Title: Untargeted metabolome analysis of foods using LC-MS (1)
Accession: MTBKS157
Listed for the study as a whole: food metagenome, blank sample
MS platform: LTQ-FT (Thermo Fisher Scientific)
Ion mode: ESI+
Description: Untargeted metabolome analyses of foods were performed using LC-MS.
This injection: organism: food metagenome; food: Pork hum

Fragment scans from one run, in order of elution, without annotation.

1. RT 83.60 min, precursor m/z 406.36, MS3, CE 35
252.26  999

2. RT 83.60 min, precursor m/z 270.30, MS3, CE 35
83.03  55
84.03  43
96.82  194
111.98  64
142.36  89
250.50  129
252.38  999

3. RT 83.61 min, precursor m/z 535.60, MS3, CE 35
325.51  31
393.47  47
403.75  57
405.50  73
409.12  51
447.28  50
461.70  50
475.27  29
499.54  256
517.53  999

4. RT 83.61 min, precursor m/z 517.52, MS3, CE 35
335.33  97
347.41  88
359.47  73
389.55  206
391.14  103
405.43  167
447.64  76
457.38  84
475.40  117
499.54  999

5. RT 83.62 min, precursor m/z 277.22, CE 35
135.01  779
149.01  988
162.96  640
175.10  252
195.14  375
221.18  354
231.22  272
235.24  299
241.25  725
259.26  999

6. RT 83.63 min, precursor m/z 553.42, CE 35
331.41  42
355.35  49
368.97  54
383.49  39
461.35  41
483.58  63
499.47  124
517.48  624
525.55  40
535.57  999

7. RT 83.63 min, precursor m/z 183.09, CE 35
128.94  114
146.86  500
164.98  999

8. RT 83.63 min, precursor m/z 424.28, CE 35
252.24  36
270.38  274
350.50  24
381.10  27
406.37  999

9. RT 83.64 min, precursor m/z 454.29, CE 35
313.32  999
314.30  763
395.55  11
409.11  19
436.19  80
437.14  45

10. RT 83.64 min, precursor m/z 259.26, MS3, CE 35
148.94  117
157.44  140
161.33  295
170.74  268
172.97  85
174.85  116
188.99  113
213.25  406
231.01  605
241.22  999

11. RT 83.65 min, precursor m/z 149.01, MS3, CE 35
80.95  299
92.98  607
107.07  999
121.17  454
131.40  130

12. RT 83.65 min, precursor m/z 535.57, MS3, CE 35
279.31  23
365.48  18
377.43  20
423.42  48
427.38  19
433.44  22
447.60  67
493.44  21
499.46  139
517.52  999
